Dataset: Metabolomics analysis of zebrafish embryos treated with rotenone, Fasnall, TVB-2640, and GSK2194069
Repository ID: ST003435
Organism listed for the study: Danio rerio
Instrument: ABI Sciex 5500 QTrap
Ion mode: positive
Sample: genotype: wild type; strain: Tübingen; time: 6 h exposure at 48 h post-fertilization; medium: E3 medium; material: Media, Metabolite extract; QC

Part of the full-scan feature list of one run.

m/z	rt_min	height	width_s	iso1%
456.800	4.26	7.7e3	7	-
122.027	4.84	2.1e4	11	-
122.027	5.90	1.2e5	7	-
122.027	6.10	8.1e4	16	-
60.080	10.50	2.1e6	19	-
